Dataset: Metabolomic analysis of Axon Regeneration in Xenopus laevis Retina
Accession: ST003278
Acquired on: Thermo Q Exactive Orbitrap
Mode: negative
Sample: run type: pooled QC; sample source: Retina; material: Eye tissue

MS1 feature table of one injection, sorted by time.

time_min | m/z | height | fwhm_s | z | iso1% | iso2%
0.05 | 180.9722 | 7.0e4 | 4 | - | - | -
0.05 | 129.9747 | 6.5e4 | 4 | - | - | -
0.05 | 248.9603 | 3.0e4 | 4 | - | - | -
0.06 | 333.7394 | 1.1e4 | 7 | - | - | -
0.17 | 180.9722 | 8.1e4 | 4 | - | - | -
0.17 | 164.8351 | 7.2e4 | 4 | - | - | -
0.17 | 129.9747 | 4.6e4 | 4 | - | - | -
0.17 | 128.9584 | 3.9e4 | 4 | - | - | -
0.17 | 248.9602 | 3.0e4 | 4 | - | - | -
0.17 | 102.9555 | 2.7e4 | 5 | - | - | -
0.17 | 146.9649 | 2.3e4 | 4 | - | - | -
0.17 | 325.1841 | 2.0e4 | 4 | - | - | -
0.17 | 316.9478 | 1.9e4 | 4 | - | - | -
0.17 | 339.1997 | 1.9e4 | 5 | - | - | -
0.17 | 191.8543 | 1.7e4 | 5 | - | - | -
0.17 | 192.9281 | 1.5e4 | 5 | - | - | -
0.17 | 161.8841 | 1.1e4 | 5 | - | - | -
0.17 | 196.9462 | 1.0e4 | 5 | - | - | -
0.17 | 171.8701 | 9.7e3 | 6 | - | - | -
0.17 | 218.9880 | 6.9e3 | 25 | - | - | -
0.17 | 433.2356 | 6.0e3 | 15 | - | - | -
0.17 | 84.9498 | 4.8e3 | 7 | - | - | -
0.17 | 308.9815 | 4.5e3 | 12 | - | - | -
0.17 | 223.8776 | 4.1e3 | 38 | - | - | -
0.19 | 180.8988 | 8.6e4 | 4 | - | - | -
0.19 | 125.8989 | 7.2e4 | 10 | - | - | -
0.19 | 232.7632 | 6.5e4 | 3 | - | - | -
0.19 | 170.8699 | 6.1e4 | 5 | - | - | -
0.19 | 176.8164 | 5.5e4 | 4 | - | - | -
0.19 | 234.7612 | 4.6e4 | 12 | - | - | -
0.19 | 381.1598 | 3.5e4 | 4 | - | - | -
0.19 | 172.8669 | 3.5e4 | 4 | - | - | -
0.19 | 158.9775 | 2.7e4 | 3 | - | - | -
0.19 | 138.0045 | 2.6e4 | 5 | - | - | -
0.19 | 182.8959 | 2.2e4 | 6 | - | - | -
0.19 | 145.9406 | 1.7e4 | 4 | - | - | -
0.19 | 158.8457 | 1.7e4 | 4 | - | - | -
0.19 | 156.0556 | 1.6e4 | 4 | - | - | -
0.19 | 148.9054 | 1.5e4 | 8 | - | - | -
0.19 | 136.9087 | 1.4e4 | 4 | - | - | -
0.19 | 226.8009 | 1.4e4 | 5 | - | - | -
0.19 | 311.9555 | 1.1e4 | 10 | - | - | -
0.19 | 248.8868 | 1.0e4 | 5 | - | - | -
0.19 | 172.0803 | 1.0e4 | 4 | - | - | -
0.19 | 337.0811 | 7.4e3 | 14 | - | - | -
0.19 | 163.9072 | 7.1e3 | 14 | - | - | -
0.19 | 255.8219 | 6.7e3 | 4 | - | - | -
0.19 | 334.8641 | 5.0e3 | 8 | - | - | -
0.19 | 192.8397 | 4.0e3 | 8 | - | - | -
0.19 | 601.0290 | 3.9e3 | 19 | - | - | -
0.19 | 225.8013 | 3.7e3 | 7 | - | - | -
0.20 | 68.9944 | 6.1e4 | 10 | - | - | -
0.24 | 87.7168 | 7.1e3 | 8 | - | - | -
0.26 | 134.8589 | 7.8e3 | 7 | - | - | -
0.26 | 134.8794 | 4.0e3 | 7 | - | - | -
0.29 | 180.8988 | 8.3e4 | 6 | - | - | -
0.29 | 178.8147 | 7.8e4 | 7 | - | - | -
0.29 | 173.0842 | 7.5e4 | 8 | 1 | 12 | -
0.29 | 107.9926 | 6.6e4 | 8 | - | - | -
0.29 | 172.0836 | 6.1e4 | 5 | - | - | -
0.29 | 176.8165 | 6.0e4 | 5 | - | - | -
0.29 | 309.9583 | 5.6e4 | 6 | - | - | -
0.29 | 180.9722 | 5.0e4 | 5 | - | - | -
0.29 | 105.9591 | 4.9e4 | 13 | - | - | -
0.29 | 172.8670 | 4.4e4 | 6 | - | - | -
0.29 | 235.9258 | 3.7e4 | 27 | - | - | -
0.29 | 248.9602 | 3.5e4 | 5 | - | - | -
0.29 | 214.8795 | 3.4e4 | 6 | - | - | -
0.29 | 139.8959 | 3.2e4 | 14 | - | - | -
0.29 | 138.0045 | 2.9e4 | 6 | - | - | -
0.29 | 156.0557 | 2.9e4 | 5 | - | - | -
0.29 | 129.9747 | 2.7e4 | 6 | - | - | -
0.29 | 128.9584 | 2.7e4 | 5 | - | - | -
0.29 | 207.8361 | 2.7e4 | 6 | - | - | -
0.29 | 336.8587 | 2.6e4 | 5 | - | - | -
0.29 | 215.1378 | 2.5e4 | 5 | - | - | -
0.29 | 148.9054 | 2.3e4 | 14 | - | - | -
0.29 | 192.9281 | 2.2e4 | 5 | - | - | -
0.29 | 250.1114 | 2.2e4 | 6 | - | - | -
0.29 | 180.8128 | 1.8e4 | 5 | - | - | -
0.29 | 172.0925 | 1.8e4 | 6 | - | - | -
0.29 | 257.7678 | 1.8e4 | 6 | - | - | -
0.29 | 236.7585 | 1.6e4 | 10 | - | - | -
0.29 | 256.0493 | 1.6e4 | 6 | - | - | -
0.29 | 155.8699 | 1.6e4 | 6 | - | - | -
0.29 | 265.7500 | 1.6e4 | 6 | - | - | -
0.29 | 207.9180 | 1.5e4 | 5 | - | - | -
0.29 | 308.9640 | 1.5e4 | 5 | - | - | -
0.29 | 237.7951 | 1.5e4 | 13 | - | - | -
0.29 | 316.9478 | 1.5e4 | 6 | - | - | -
0.29 | 102.9555 | 1.3e4 | 5 | - | - | -
0.29 | 145.9407 | 1.2e4 | 5 | - | - | -
0.29 | 249.0991 | 1.1e4 | 6 | - | - | -
0.29 | 326.8298 | 1.1e4 | 6 | - | - | -
0.29 | 264.1352 | 9.6e3 | 13 | - | - | -
0.29 | 202.8693 | 8.7e3 | 7 | - | - | -
0.29 | 325.8329 | 8.5e3 | 10 | - | - | -
0.29 | 316.8010 | 8.3e3 | 9 | - | - | -
0.29 | 158.8748 | 7.3e3 | 6 | - | - | -
0.29 | 218.0876 | 7.1e3 | 5 | - | - | -
